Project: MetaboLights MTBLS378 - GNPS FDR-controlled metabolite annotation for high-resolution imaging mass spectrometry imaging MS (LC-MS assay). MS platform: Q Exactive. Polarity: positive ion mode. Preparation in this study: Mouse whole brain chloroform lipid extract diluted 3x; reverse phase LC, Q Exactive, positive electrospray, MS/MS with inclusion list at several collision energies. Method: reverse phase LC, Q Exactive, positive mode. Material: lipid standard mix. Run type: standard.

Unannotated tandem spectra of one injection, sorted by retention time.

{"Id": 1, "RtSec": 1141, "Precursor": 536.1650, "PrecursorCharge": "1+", "mz": [73.048, 91.058, 149.045, 167.055, 184.074, 225.042, 239.096, 281.052, 299.062, 344.977, 359.029, 416.691, 419.125, 503.108, 519.138, 522.825, 536.166], "RelativeIntensity": [11, 17, 16, 24, 5, 3, 6, 12, 78, 17, 6, 3, 3, 12, 30, 4, 100]}

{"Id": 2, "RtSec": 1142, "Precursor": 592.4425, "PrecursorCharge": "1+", "mz": [60.082, 65.012, 71.047, 71.050, 114.993, 184.074, 264.270, 333.249, 400.390, 492.402, 528.077, 592.443], "RelativeIntensity": [1, 1, 3, 19, 1, 7, 9, 2, 2, 2, 2, 100]}

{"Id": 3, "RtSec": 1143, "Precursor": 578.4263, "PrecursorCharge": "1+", "mz": [71.036, 71.041, 75.956, 187.918, 245.239, 576.353, 578.425], "RelativeIntensity": [21, 39, 6, 5, 6, 6, 100]}

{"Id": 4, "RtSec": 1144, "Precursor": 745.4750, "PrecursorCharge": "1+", "mz": [70.984, 124.938, 142.948, 184.073, 463.219, 745.474], "RelativeIntensity": [7, 33, 22, 7, 100, 88]}

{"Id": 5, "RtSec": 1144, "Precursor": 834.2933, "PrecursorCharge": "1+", "mz": [73.048, 86.097, 91.058, 116.108, 184.073, 223.065, 237.079, 238.080, 239.076, 285.010, 299.064, 311.098, 757.209, 834.297], "RelativeIntensity": [4, 9, 10, 5, 49, 4, 100, 31, 27, 6, 5, 4, 12, 26]}

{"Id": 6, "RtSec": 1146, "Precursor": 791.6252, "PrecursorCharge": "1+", "mz": [86.097, 125.000, 184.073, 185.077, 186.078, 791.631], "RelativeIntensity": [15, 3, 100, 18, 10, 30]}

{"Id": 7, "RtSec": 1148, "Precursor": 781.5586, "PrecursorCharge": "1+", "mz": [60.081, 86.097, 125.000, 146.982, 184.073, 185.076, 598.554], "RelativeIntensity": [4, 37, 4, 18, 100, 7, 20]}

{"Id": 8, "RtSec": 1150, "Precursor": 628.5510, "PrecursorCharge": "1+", "mz": [60.050, 71.072, 71.076, 89.061, 184.074, 224.192, 245.100, 308.751, 331.393, 382.240, 395.718, 445.116, 501.586, 628.555], "RelativeIntensity": [5, 28, 48, 13, 8, 6, 6, 6, 6, 6, 6, 8, 7, 100]}

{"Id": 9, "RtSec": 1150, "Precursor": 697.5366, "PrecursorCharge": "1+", "mz": [60.082, 184.073, 225.846, 359.715, 376.665, 644.319, 697.539], "RelativeIntensity": [10, 5, 3, 3, 3, 3, 100]}

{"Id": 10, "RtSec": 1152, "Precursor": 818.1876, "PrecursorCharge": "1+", "mz": [73.048, 86.097, 91.058, 149.045, 167.056, 184.073, 185.077, 418.997, 818.186], "RelativeIntensity": [5, 16, 15, 4, 4, 100, 11, 4, 11]}

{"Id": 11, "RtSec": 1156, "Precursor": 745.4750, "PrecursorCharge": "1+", "mz": [124.938, 142.948, 184.073, 463.219, 745.474], "RelativeIntensity": [33, 20, 4, 100, 85]}

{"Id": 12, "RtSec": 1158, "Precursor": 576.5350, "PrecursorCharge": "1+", "mz": [57.914, 60.082, 184.073, 576.536], "RelativeIntensity": [6, 6, 9, 100]}

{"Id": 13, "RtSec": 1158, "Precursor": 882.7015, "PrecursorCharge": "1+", "mz": [71.098, 184.073, 217.087, 219.066, 233.082, 235.097, 245.081, 261.076, 263.092, 279.086, 289.071, 307.082, 381.156, 511.291, 623.416, 679.473, 735.541, 865.669], "RelativeIntensity": [30, 100, 22, 34, 22, 37, 23, 36, 63, 22, 13, 28, 18, 19, 88, 13, 46, 18]}

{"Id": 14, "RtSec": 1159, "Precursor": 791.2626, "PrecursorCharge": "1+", "mz": [86.097, 125.000, 184.073, 185.077, 237.079, 238.080, 239.077, 240.079, 723.976, 791.265], "RelativeIntensity": [9, 4, 54, 8, 100, 48, 37, 11, 3, 16]}

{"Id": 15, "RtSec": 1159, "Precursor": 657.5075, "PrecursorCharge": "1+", "mz": [82.101, 101.997, 238.289, 657.502], "RelativeIntensity": [6, 6, 6, 100]}

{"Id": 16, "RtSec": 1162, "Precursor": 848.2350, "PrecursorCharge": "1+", "mz": [86.097, 91.058, 149.046, 167.056, 184.073, 237.079, 239.095, 299.062, 311.099, 741.158, 848.237], "RelativeIntensity": [6, 7, 3, 4, 42, 100, 3, 4, 4, 8, 24]}

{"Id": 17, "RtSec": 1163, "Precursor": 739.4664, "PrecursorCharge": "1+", "mz": [130.878, 147.928, 184.073, 190.778, 250.728, 363.105, 407.073, 739.467], "RelativeIntensity": [6, 7, 40, 5, 6, 6, 8, 100]}

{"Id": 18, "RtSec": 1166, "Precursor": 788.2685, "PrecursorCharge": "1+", "mz": [86.097, 184.073, 185.077, 237.079, 311.098, 788.269], "RelativeIntensity": [6, 39, 6, 100, 4, 10]}

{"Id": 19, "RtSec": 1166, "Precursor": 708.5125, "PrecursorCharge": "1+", "mz": [57.071, 184.074, 383.144, 439.205, 495.267, 551.330, 663.456, 708.512], "RelativeIntensity": [4, 13, 3, 39, 85, 16, 29, 100]}

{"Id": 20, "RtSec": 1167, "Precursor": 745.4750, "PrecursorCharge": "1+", "mz": [91.058, 124.938, 142.948, 184.073, 463.220, 745.475], "RelativeIntensity": [4, 31, 21, 3, 100, 84]}

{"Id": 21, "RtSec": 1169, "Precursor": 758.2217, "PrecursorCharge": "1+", "mz": [73.048, 91.058, 149.045, 167.056, 184.073, 221.084, 225.043, 239.095, 281.051, 285.010, 299.062, 344.977, 355.071, 359.028, 415.036, 429.089, 503.107, 758.223], "RelativeIntensity": [28, 55, 25, 39, 7, 8, 22, 25, 11, 13, 70, 19, 6, 31, 4, 8, 14, 100]}

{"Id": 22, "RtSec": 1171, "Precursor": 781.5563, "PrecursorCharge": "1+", "mz": [73.006, 86.097, 125.000, 184.074, 185.077, 781.559], "RelativeIntensity": [5, 22, 4, 100, 9, 22]}

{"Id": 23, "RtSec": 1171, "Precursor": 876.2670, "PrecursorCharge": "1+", "mz": [73.048, 86.097, 91.058, 125.000, 149.045, 167.055, 184.073, 223.064, 225.043, 239.096, 344.981, 418.996, 527.771, 534.969, 724.042, 727.142, 799.183, 876.260], "RelativeIntensity": [6, 15, 24, 4, 8, 26, 100, 8, 17, 7, 5, 5, 4, 13, 5, 15, 24, 13]}

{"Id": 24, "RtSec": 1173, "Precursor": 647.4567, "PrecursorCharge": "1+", "mz": [57.071, 74.092, 100.078, 136.137, 147.117, 184.074, 280.134, 291.116, 299.853, 347.179, 441.291, 465.753, 516.616, 544.976, 647.458], "RelativeIntensity": [7, 4, 4, 4, 16, 4, 4, 8, 5, 24, 8, 5, 5, 4, 100]}

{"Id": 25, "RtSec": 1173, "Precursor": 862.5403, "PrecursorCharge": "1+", "mz": [71.055, 86.097, 91.058, 125.001, 184.073, 460.950, 464.224, 723.967, 862.551], "RelativeIntensity": [20, 12, 6, 7, 100, 7, 3, 3, 9]}

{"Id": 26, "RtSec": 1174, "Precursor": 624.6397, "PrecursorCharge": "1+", "mz": [59.061, 60.082, 225.044, 239.095, 281.296, 282.279, 299.307, 309.327, 310.310, 327.334, 565.566, 624.639], "RelativeIntensity": [10, 4, 3, 11, 12, 48, 3, 13, 55, 5, 100, 9]}

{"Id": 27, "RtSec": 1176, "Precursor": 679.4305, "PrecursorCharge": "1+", "mz": [57.071, 343.055, 379.150, 399.118, 455.181, 511.243, 567.306, 623.369, 679.432], "RelativeIntensity": [13, 11, 3, 47, 100, 99, 28, 79, 72]}

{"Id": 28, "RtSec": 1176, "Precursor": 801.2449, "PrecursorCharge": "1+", "mz": [59.061, 60.082, 184.073], "RelativeIntensity": [100, 49, 23]}

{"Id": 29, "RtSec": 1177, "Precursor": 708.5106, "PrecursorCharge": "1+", "mz": [184.074, 250.885, 439.203, 495.266, 551.328, 663.457, 708.512], "RelativeIntensity": [15, 4, 41, 98, 18, 29, 100]}

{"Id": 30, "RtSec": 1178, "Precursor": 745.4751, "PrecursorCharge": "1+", "mz": [91.058, 124.938, 142.948, 463.219, 745.475], "RelativeIntensity": [5, 31, 22, 100, 73]}

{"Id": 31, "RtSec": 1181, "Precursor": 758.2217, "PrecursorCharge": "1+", "mz": [71.029, 73.048, 91.058, 149.045, 167.055, 184.073, 221.085, 225.043, 239.095, 281.051, 285.010, 299.062, 344.976, 355.070, 359.028, 429.089, 503.108, 758.222], "RelativeIntensity": [10, 35, 51, 25, 41, 6, 8, 25, 25, 11, 16, 81, 21, 8, 39, 9, 18, 100]}

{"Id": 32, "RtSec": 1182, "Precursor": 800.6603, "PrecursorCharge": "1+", "mz": [73.047, 86.097, 91.058, 184.073, 252.267, 253.272, 253.762, 264.268, 265.273, 266.276, 418.993, 460.952, 621.591, 622.602, 643.966, 714.865, 723.849, 784.656], "RelativeIntensity": [8, 19, 23, 100, 8, 9, 6, 79, 72, 9, 24, 11, 6, 32, 7, 8, 6, 88]}

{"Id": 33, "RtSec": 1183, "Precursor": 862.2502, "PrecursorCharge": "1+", "mz": [73.048, 86.097, 91.058, 149.045, 167.055, 184.073, 221.084, 225.043, 239.095, 285.010, 299.061, 418.994, 460.949, 534.970, 755.175, 799.176, 829.186, 845.220], "RelativeIntensity": [24, 9, 47, 21, 45, 77, 8, 10, 23, 5, 11, 10, 11, 31, 100, 5, 8, 16]}

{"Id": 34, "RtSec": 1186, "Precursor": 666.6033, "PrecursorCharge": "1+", "mz": [184.073, 214.852, 311.295, 390.967, 422.334, 666.601], "RelativeIntensity": [14, 4, 5, 4, 4, 100]}

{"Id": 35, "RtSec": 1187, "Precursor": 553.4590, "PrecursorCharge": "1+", "mz": [63.956, 168.940, 180.026, 184.073, 553.451], "RelativeIntensity": [4, 5, 5, 8, 100]}

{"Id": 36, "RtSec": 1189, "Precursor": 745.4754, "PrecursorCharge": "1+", "mz": [124.938, 142.948, 184.074, 463.219, 745.475], "RelativeIntensity": [32, 20, 4, 100, 82]}

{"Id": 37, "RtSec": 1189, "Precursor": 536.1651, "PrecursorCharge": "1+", "mz": [73.048, 91.058, 149.046, 154.971, 167.056, 173.212, 184.072, 239.096, 281.052, 299.062, 344.978, 503.106, 519.136, 536.165], "RelativeIntensity": [16, 21, 19, 4, 38, 4, 6, 7, 9, 87, 24, 10, 27, 100]}

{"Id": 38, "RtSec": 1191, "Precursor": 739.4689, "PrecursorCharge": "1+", "mz": [75.064, 79.958, 110.027, 143.134, 150.005, 184.074, 196.137, 274.781, 445.079, 723.995, 739.468], "RelativeIntensity": [7, 6, 8, 7, 8, 50, 7, 9, 9, 10, 100]}

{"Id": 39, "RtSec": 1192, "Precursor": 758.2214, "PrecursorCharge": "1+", "mz": [58.066, 73.048, 91.058, 149.045, 167.056, 184.074, 221.084, 225.043, 239.096, 281.053, 285.010, 299.062, 344.976, 355.069, 359.028, 429.088, 503.106, 758.223], "RelativeIntensity": [3, 19, 52, 22, 37, 24, 5, 19, 20, 9, 13, 70, 18, 8, 29, 8, 13, 100]}

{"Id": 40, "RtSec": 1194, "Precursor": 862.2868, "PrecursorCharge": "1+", "mz": [184.073, 225.043, 237.079, 311.099, 862.284], "RelativeIntensity": [14, 3, 100, 6, 14]}

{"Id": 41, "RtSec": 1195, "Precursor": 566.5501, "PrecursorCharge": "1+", "mz": [57.071, 62.061, 95.086, 97.101, 109.901, 184.074, 207.795, 279.841, 282.279, 290.016, 300.290, 310.310, 311.317, 328.321, 455.923, 566.550], "RelativeIntensity": [4, 42, 4, 5, 3, 46, 3, 3, 90, 3, 21, 100, 4, 17, 4, 87]}

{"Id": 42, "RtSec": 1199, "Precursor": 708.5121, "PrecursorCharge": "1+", "mz": [57.071, 184.073, 383.139, 439.204, 495.266, 551.329, 663.454, 708.512], "RelativeIntensity": [3, 18, 3, 34, 90, 20, 34, 100]}

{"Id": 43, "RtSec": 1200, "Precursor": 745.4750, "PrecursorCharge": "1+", "mz": [124.938, 142.948, 463.220, 745.475], "RelativeIntensity": [38, 21, 100, 86]}

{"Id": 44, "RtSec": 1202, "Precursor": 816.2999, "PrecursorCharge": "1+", "mz": [73.048, 86.097, 91.058, 167.055, 184.073, 185.077, 223.064, 225.043, 239.095, 264.268, 265.111, 265.273, 285.010, 299.062, 359.029, 371.100, 739.210, 816.301], "RelativeIntensity": [11, 13, 29, 14, 100, 14, 24, 19, 19, 17, 9, 10, 11, 13, 10, 15, 10, 15]}

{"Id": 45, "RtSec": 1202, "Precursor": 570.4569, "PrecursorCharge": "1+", "mz": [70.986, 89.060, 133.086, 184.074, 371.228, 432.122, 459.294, 465.764, 558.490, 570.454], "RelativeIntensity": [67, 49, 28, 9, 10, 7, 6, 6, 6, 100]}

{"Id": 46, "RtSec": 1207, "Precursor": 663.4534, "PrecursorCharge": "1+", "mz": [57.071, 327.078, 383.141, 439.203, 495.266, 551.329, 607.391, 663.454], "RelativeIntensity": [7, 5, 23, 64, 75, 5, 13, 100]}

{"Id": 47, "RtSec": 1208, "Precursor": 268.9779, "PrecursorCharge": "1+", "mz": [83.756, 102.364, 164.491, 174.433, 268.978], "RelativeIntensity": [2, 3, 3, 3, 100]}

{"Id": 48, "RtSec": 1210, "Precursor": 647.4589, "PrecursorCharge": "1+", "mz": [57.071, 106.925, 147.106, 147.117, 154.161, 189.163, 235.051, 291.115, 347.179, 385.226, 441.291, 647.458], "RelativeIntensity": [11, 2, 2, 14, 2, 3, 2, 11, 25, 4, 18, 100]}

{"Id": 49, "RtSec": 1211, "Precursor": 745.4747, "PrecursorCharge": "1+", "mz": [124.938, 142.948, 463.219, 745.475], "RelativeIntensity": [33, 22, 100, 83]}

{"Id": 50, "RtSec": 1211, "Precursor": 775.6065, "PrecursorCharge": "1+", "mz": [57.071, 72.012, 74.061, 184.073, 197.079, 287.211, 723.965, 775.604], "RelativeIntensity": [9, 6, 13, 71, 9, 7, 12, 100]}

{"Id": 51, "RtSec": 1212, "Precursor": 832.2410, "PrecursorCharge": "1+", "mz": [73.048, 91.058, 149.045, 167.055, 184.073, 221.085, 225.043, 239.095, 281.051, 285.010, 299.062, 344.977, 355.070, 359.028, 418.997, 429.091, 503.109, 832.241], "RelativeIntensity": [48, 59, 23, 35, 6, 14, 24, 41, 9, 44, 61, 17, 53, 21, 7, 8, 8, 100]}

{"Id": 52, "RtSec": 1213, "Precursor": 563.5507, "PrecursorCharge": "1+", "mz": [71.083, 71.087, 264.268, 280.263, 518.493, 545.418], "RelativeIntensity": [16, 4, 20, 100, 89, 3]}

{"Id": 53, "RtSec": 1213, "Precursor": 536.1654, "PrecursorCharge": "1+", "mz": [73.048, 91.058, 106.862, 115.929, 149.045, 153.885, 167.055, 182.925, 225.044, 239.866, 281.053, 283.031, 299.062, 344.977, 503.107, 519.138, 536.164], "RelativeIntensity": [4, 19, 5, 4, 21, 4, 35, 4, 5, 5, 8, 5, 76, 20, 19, 24, 100]}

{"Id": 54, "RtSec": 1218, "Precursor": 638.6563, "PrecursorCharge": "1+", "mz": [57.071, 83.086, 135.117, 309.326, 310.310, 327.336, 337.023, 338.029, 339.290, 393.086, 394.088, 526.183, 582.243, 593.597, 603.531, 620.591], "RelativeIntensity": [4, 4, 4, 17, 100, 11, 13, 6, 25, 4, 4, 4, 5, 92, 14, 3]}

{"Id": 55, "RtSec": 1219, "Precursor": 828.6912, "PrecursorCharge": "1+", "mz": [184.073, 252.269, 264.269, 282.280, 648.630, 810.682, 828.690], "RelativeIntensity": [30, 22, 100, 10, 15, 44, 5]}

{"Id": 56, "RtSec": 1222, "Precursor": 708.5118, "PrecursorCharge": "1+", "mz": [184.073, 292.180, 383.139, 439.202, 495.266, 551.328, 581.121, 663.453, 708.512], "RelativeIntensity": [18, 3, 5, 27, 100, 14, 3, 32, 88]}

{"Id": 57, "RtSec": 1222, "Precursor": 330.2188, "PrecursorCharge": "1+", "mz": [71.007, 75.015, 121.114, 159.020, 215.084, 271.145, 302.062], "RelativeIntensity": [100, 6, 6, 7, 12, 9, 8]}

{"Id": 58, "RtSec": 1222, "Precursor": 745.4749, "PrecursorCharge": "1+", "mz": [124.938, 142.948, 463.219, 745.475], "RelativeIntensity": [30, 18, 100, 85]}

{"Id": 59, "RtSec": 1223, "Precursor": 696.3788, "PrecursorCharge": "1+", "mz": [53.988, 60.082, 71.037, 100.113, 345.983, 408.205, 542.976, 696.377], "RelativeIntensity": [5, 100, 5, 5, 6, 6, 6, 72]}

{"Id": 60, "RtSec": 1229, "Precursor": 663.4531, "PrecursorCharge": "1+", "mz": [57.071, 327.078, 383.141, 439.203, 495.266, 551.332, 607.392, 663.453], "RelativeIntensity": [6, 5, 22, 64, 69, 5, 15, 100]}

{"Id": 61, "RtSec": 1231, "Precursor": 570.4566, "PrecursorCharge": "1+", "mz": [84.891, 89.060, 101.005, 133.086, 136.881, 184.073, 193.023, 197.175, 249.210, 371.226, 412.177, 463.292, 570.456], "RelativeIntensity": [5, 64, 5, 18, 6, 9, 6, 6, 7, 10, 6, 8, 100]}

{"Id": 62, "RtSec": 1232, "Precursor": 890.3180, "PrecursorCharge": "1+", "mz": [73.048, 91.058, 149.045, 167.055, 184.073, 223.065, 225.044, 239.095, 285.009, 299.063, 355.069, 356.070, 359.027, 371.101, 429.089, 430.089, 445.121, 890.326], "RelativeIntensity": [41, 100, 30, 54, 36, 21, 56, 61, 50, 65, 70, 40, 43, 30, 90, 71, 20, 45]}

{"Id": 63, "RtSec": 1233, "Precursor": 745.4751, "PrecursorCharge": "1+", "mz": [124.938, 142.948, 463.219, 745.475], "RelativeIntensity": [33, 20, 100, 87]}

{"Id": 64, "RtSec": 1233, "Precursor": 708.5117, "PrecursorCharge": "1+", "mz": [78.875, 184.073, 382.973, 383.146, 439.202, 448.086, 495.266, 547.708, 551.327, 663.457, 708.509], "RelativeIntensity": [3, 8, 4, 5, 42, 4, 100, 4, 16, 28, 91]}

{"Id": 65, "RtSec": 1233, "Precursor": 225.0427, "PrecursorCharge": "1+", "mz": [55.171, 60.713, 82.787, 144.282, 214.659, 225.043], "RelativeIntensity": [2, 2, 2, 2, 3, 100]}

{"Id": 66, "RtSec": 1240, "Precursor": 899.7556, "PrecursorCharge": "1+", "mz": [69.071, 95.086, 184.073, 252.269, 264.268, 280.264, 282.280, 502.496, 520.509, 899.755], "RelativeIntensity": [3, 3, 13, 4, 100, 11, 8, 14, 89, 36]}

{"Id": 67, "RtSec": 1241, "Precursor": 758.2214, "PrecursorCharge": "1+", "mz": [58.066, 73.048, 91.058, 149.045, 167.056, 184.074, 225.044, 239.095, 281.051, 285.010, 299.061, 344.977, 355.070, 359.029, 378.341, 429.090, 503.106, 758.222], "RelativeIntensity": [10, 34, 46, 11, 34, 24, 25, 20, 16, 17, 59, 18, 8, 27, 5, 5, 7, 100]}

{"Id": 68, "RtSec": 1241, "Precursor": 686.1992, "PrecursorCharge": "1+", "mz": [73.048, 91.058, 159.090, 167.055, 178.850, 184.074, 190.976, 215.828, 239.097, 241.092, 301.068, 328.954, 359.027, 361.026, 398.205, 430.158, 431.083, 686.203], "RelativeIntensity": [22, 47, 5, 10, 5, 23, 5, 6, 7, 6, 6, 6, 9, 12, 7, 6, 6, 100]}

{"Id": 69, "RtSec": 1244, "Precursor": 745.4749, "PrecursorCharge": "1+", "mz": [124.938, 142.948, 463.219, 745.475], "RelativeIntensity": [36, 21, 100, 97]}

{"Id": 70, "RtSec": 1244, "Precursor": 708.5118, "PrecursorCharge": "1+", "mz": [57.071, 184.074, 383.142, 439.203, 495.266, 551.328, 663.456, 708.511], "RelativeIntensity": [4, 13, 4, 35, 100, 20, 24, 95]}

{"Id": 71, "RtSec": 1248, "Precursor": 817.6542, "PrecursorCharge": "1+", "mz": [71.031, 71.035, 86.097, 91.058, 125.000, 184.073, 185.076, 211.094, 817.654], "RelativeIntensity": [4, 23, 16, 4, 4, 100, 7, 4, 48]}

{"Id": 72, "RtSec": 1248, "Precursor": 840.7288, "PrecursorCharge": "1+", "mz": [184.074, 219.125, 250.166, 646.611, 708.590, 724.093, 840.729], "RelativeIntensity": [74, 6, 7, 5, 5, 7, 100]}

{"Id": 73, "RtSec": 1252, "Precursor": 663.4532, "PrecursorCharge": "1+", "mz": [57.071, 327.078, 383.140, 439.203, 495.266, 551.329, 607.390, 663.453], "RelativeIntensity": [8, 5, 20, 66, 75, 4, 15, 100]}

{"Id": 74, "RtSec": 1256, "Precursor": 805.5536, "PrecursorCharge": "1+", "mz": [86.097, 125.000, 184.073, 185.077, 186.078, 301.746, 332.407, 723.953], "RelativeIntensity": [16, 3, 100, 16, 6, 3, 4, 7]}
